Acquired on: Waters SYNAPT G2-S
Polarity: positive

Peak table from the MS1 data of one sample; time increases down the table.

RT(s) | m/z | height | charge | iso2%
997 | 194.154 | 3.8e2 | - | -
999 | 611.185 | 4.4e2 | - | -
1003 | 833.242 | 4.4e2 | - | -
1003 | 117.102 | 3.8e2 | - | -
1007 | 833.236 | 4.1e2 | - | -
1008 | 686.200 | 5.4e2 | - | -
1009 | 611.181 | 4.9e2 | - | -
1014 | 799.248 | 4.2e2 | - | -
1019 | 832.240 | 4.4e2 | - | -
1021 | 760.218 | 5.2e2 | - | -
1028 | 759.225 | 4.7e2 | - | -
1042 | 780.155 | 3.9e2 | 1 | -
1043 | 758.209 | 4.5e2 | - | -
1045 | 760.219 | 5.0e2 | 1 | -
1050 | 515.536 | 6.6e2 | - | -
1053 | 280.949 | 4.2e2 | - | -
1053 | 189.179 | 3.9e2 | - | -
1054 | 375.214 | 5.8e2 | - | -
1057 | 779.149 | 3.8e2 | - | -
1058 | 242.985 | 5.3e2 | - | -
1061 | 684.210 | 4.3e2 | - | -
1066 | 278.952 | 1.4e3 | - | -
1067 | 136.941 | 4.3e2 | - | -
1068 | 144.032 | 9.2e2 | - | -
1070 | 759.225 | 5.1e2 | - | -
1076 | 459.475 | 5.1e2 | - | -
1077 | 286.042 | 4.9e2 | - | -
1077 | 145.030 | 4.3e2 | - | -
1078 | 145.028 | 4.9e2 | - | -
1078 | 686.191 | 4.7e2 | - | -
1082 | 142.035 | 2.1e3 | - | -
1082 | 759.228 | 6.5e2 | 1 | 46
1082 | 129.139 | 6.2e2 | - | -
1083 | 420.964 | 5.7e2 | - | -
1083 | 436.941 | 4.4e2 | - | -
1087 | 247.004 | 4.2e2 | - | -
1089 | 760.218 | 5.1e2 | - | -
1089 | 146.165 | 4.0e2 | - | -
1090 | 101.020 | 3.8e2 | - | -
1091 | 144.032 | 8.4e2 | - | -
1093 | 268.301 | 4.8e2 | - | -
1094 | 684.200 | 1.1e3 | - | -
1094 | 404.989 | 4.4e2 | - | -
1098 | 243.020 | 4.7e2 | - | -
1099 | 126.022 | 1.5e3 | - | -
1099 | 686.198 | 6.4e2 | - | -
1099 | 420.967 | 5.0e2 | - | -
1099 | 833.243 | 3.9e2 | - | -
1100 | 241.988 | 1.4e3 | - | -
1100 | 459.475 | 4.8e2 | - | -
1101 | 268.299 | 4.8e2 | - | -
1102 | 227.007 | 1.1e3 | - | -
1102 | 285.042 | 1.1e3 | - | -
1102 | 307.012 | 7.1e2 | - | -
1102 | 266.034 | 4.6e2 | - | -
1103 | 226.010 | 1.2e3 | - | -
1103 | 382.997 | 8.2e2 | - | -
1103 | 326.377 | 4.0e2 | - | -
1104 | 125.026 | 1.9e3 | 1 | -
1104 | 104.992 | 5.8e2 | - | -
1105 | 112.112 | 5.3e2 | - | -
1105 | 258.997 | 4.3e2 | - | -
1108 | 404.988 | 4.5e2 | - | -
1108 | 284.046 | 4.0e2 | - | -
1109 | 685.203 | 7.8e2 | - | -
1109 | 266.036 | 3.8e2 | - | -
1110 | 101.009 | 1.2e3 | - | -
1110 | 398.975 | 9.0e2 | - | -
1110 | 759.220 | 7.3e2 | - | -
1110 | 198.976 | 5.8e2 | - | -
1110 | 496.954 | 4.3e2 | - | -
1111 | 322.989 | 1.5e3 | - | -
1111 | 459.472 | 5.3e2 | - | -
1112 | 685.198 | 5.7e2 | - | -
1112 | 480.977 | 4.5e2 | - | -
1112 | 324.986 | 3.9e2 | - | -
1113 | 404.993 | 5.5e2 | 1 | 34
1117 | 279.093 | 9.0e2 | 1 | -
1118 | 832.235 | 5.8e2 | - | -
1120 | 758.210 | 4.5e2 | - | -
1123 | 198.977 | 4.4e2 | - | -
1124 | 610.187 | 4.3e2 | - | -
1127 | 550.626 | 4.6e2 | - | -
1129 | 760.217 | 6.2e2 | - | -
1130 | 301.018 | 6.8e2 | 1 | -
1130 | 459.474 | 5.8e2 | 1 | -
1132 | 323.989 | 4.1e2 | - | -
1133 | 262.980 | 6.6e2 | - | -
1133 | 832.236 | 5.3e2 | 1 | -
1133 | 268.299 | 4.7e2 | - | -
1133 | 487.503 | 4.4e2 | - | -
1134 | 758.228 | 6.0e2 | - | -
1138 | 198.976 | 5.8e2 | - | -
1138 | 212.237 | 4.2e2 | - | -
1139 | 751.228 | 5.2e2 | - | -
1139 | 496.953 | 4.5e2 | - | -
1140 | 436.938 | 4.1e2 | - | -
1141 | 398.974 | 1.0e3 | - | -
1143 | 685.202 | 7.4e2 | - | -
1143 | 124.087 | 5.6e2 | - | -
